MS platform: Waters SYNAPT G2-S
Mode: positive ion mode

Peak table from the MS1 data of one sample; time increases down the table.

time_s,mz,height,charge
194,284.330,9.9e2,-
194,335.109,6.9e2,-
194,341.178,6.5e2,-
194,399.125,5.0e2,-
194,402.231,4.3e2,-
194,166.053,4.1e2,-
196,166.084,2.1e3,-
196,256.047,1.9e3,-
196,157.076,1.9e3,-
196,245.091,1.3e3,1
196,263.102,1.2e3,-
196,217.097,1.2e3,1
196,130.065,1.2e3,1
196,175.086,9.6e2,-
196,182.057,9.4e2,-
196,144.065,8.6e2,-
196,103.055,8.6e2,-
196,221.091,7.9e2,-
196,244.079,7.7e2,-
196,186.076,7.7e2,-
196,158.060,6.8e2,-
196,379.136,6.0e2,-
196,188.091,4.4e2,-
196,256.083,4.3e2,-
196,193.100,4.2e2,-
197,203.081,1.3e3,-
197,220.082,5.8e2,-
197,256.086,4.7e2,-
198,242.069,4.7e2,-
199,238.093,1.2e3,-
199,306.146,4.9e2,-
199,281.101,4.0e2,-
200,251.139,1.8e3,-
200,250.143,6.4e2,-
200,160.028,5.5e2,-
201,299.054,7.6e2,-
201,135.092,5.9e2,-
202,519.183,1.1e3,1
202,505.102,5.7e2,-
202,291.082,5.6e2,-
202,203.122,5.0e2,-
203,844.227,6.9e2,-
203,291.140,4.5e2,-
204,771.207,5.6e2,-
205,769.192,1.6e3,-
205,491.153,1.4e3,-
205,757.231,9.9e2,1
205,505.095,9.8e2,-
205,297.144,8.2e2,-
205,376.090,5.3e2,-
205,787.202,4.3e2,-
205,286.138,4.1e2,-
206,256.068,1.4e3,-
206,228.097,1.1e3,-
206,265.118,7.9e2,-
206,194.067,7.2e2,-
206,207.138,6.3e2,-
206,554.182,6.0e2,-
206,166.097,5.2e2,-
206,162.022,4.9e2,-
206,393.152,4.7e2,-
206,243.155,4.7e2,-
206,215.139,4.7e2,-
206,281.148,4.6e2,-
206,183.112,4.4e2,-
206,556.200,4.4e2,-
206,222.055,4.2e2,-
206,197.091,4.0e2,-
206,190.086,4.0e2,-
206,135.116,3.9e2,-
207,254.068,2.2e3,-
207,125.071,2.0e3,-
207,254.149,1.9e3,-
207,162.055,1.9e3,-
207,202.107,1.8e3,-
207,137.060,1.8e3,-
207,126.091,1.8e3,-
207,378.083,1.8e3,1
207,184.097,1.6e3,-
207,625.172,1.5e3,1
207,181.060,1.5e3,-
207,132.065,1.4e3,-
207,213.123,1.4e3,-
207,123.044,1.4e3,-
207,307.031,1.3e3,-
207,269.148,1.2e3,-
207,189.124,1.2e3,-
207,210.042,1.2e3,-
207,192.032,1.2e3,-
207,310.128,1.1e3,-
207,129.055,1.1e3,-
207,259.095,1.1e3,-
207,301.070,1.1e3,-
207,209.128,1.1e3,-
207,452.153,1.1e3,1
207,366.117,1.1e3,-
207,210.112,1.1e3,-
207,172.096,1.0e3,-
207,156.102,1.0e3,-
207,217.118,9.9e2,-
207,231.133,9.8e2,-
207,136.061,9.3e2,-
207,175.108,9.3e2,-
207,243.134,9.1e2,-
207,285.100,8.9e2,-
207,149.059,8.8e2,-
207,157.098,8.8e2,-
207,152.034,8.6e2,-
207,259.165,8.6e2,-
207,202.053,8.2e2,-
207,133.102,8.1e2,-
207,241.085,8.0e2,-
207,511.051,7.8e2,-
207,195.137,7.6e2,-
207,245.149,7.6e2,-
207,174.091,7.4e2,-
207,228.052,6.7e2,-
207,289.070,6.6e2,-
207,235.132,6.5e2,-
207,130.050,6.4e2,-
207,287.160,6.3e2,-
207,100.075,6.3e2,-
207,152.071,6.2e2,-
207,163.039,6.1e2,-
207,236.057,6.1e2,-
207,184.060,6.1e2,-
207,167.071,6.1e2,-
207,209.154,6.0e2,-
207,178.086,5.9e2,-
207,261.145,5.8e2,-
207,134.060,5.8e2,-
207,135.080,5.7e2,-
207,317.096,5.7e2,-
207,169.061,5.5e2,-
207,199.108,5.4e2,-
207,121.101,5.3e2,-
207,181.086,5.3e2,-
207,240.132,5.2e2,-
207,105.070,5.2e2,-
207,196.097,5.1e2,-
207,206.101,5.0e2,-
207,136.076,5.0e2,-
207,268.163,5.0e2,-
207,135.055,5.0e2,-
207,380.131,4.9e2,-
207,501.189,4.6e2,-
207,107.086,4.6e2,-
207,195.005,4.5e2,-
207,255.133,4.5e2,-
207,272.122,4.4e2,-
207,137.096,4.4e2,-
207,301.105,4.4e2,-
207,449.105,4.3e2,-
207,125.097,4.2e2,-
207,223.074,4.0e2,-
207,224.128,3.8e2,-
207,168.065,3.8e2,-
208,181.133,2.1e3,-
208,119.089,1.6e3,-
208,153.138,1.2e3,-
208,617.232,1.2e3,1
208,240.159,1.2e3,-
208,527.047,1.2e3,-
208,138.022,1.1e3,-
208,287.054,1.0e3,-
208,154.049,9.9e2,-
208,417.113,9.1e2,-
208,187.122,8.8e2,-
208,283.140,8.6e2,-
208,122.060,8.4e2,-
208,149.096,8.0e2,-
208,463.085,7.9e2,-
208,315.063,7.8e2,-
208,107.049,7.5e2,-
208,243.112,7.3e2,-
208,163.111,6.8e2,-
208,333.145,6.6e2,-
208,124.112,6.5e2,-
208,156.066,6.2e2,-
208,182.080,6.1e2,-
208,348.144,6.1e2,-
208,195.066,5.8e2,-
208,224.058,5.8e2,-
208,142.086,5.8e2,-
208,173.132,5.4e2,-
208,183.042,5.3e2,-
208,125.108,5.3e2,-
208,238.143,5.2e2,-
208,151.076,5.1e2,-
208,131.086,5.1e2,-
208,133.064,5.0e2,-
208,124.076,5.0e2,-
208,121.064,4.9e2,-
208,223.059,4.8e2,-
208,165.091,4.8e2,-
208,175.148,4.6e2,-
208,227.103,4.6e2,-
208,207.065,4.5e2,-
208,193.049,4.4e2,-
208,170.045,4.3e2,-
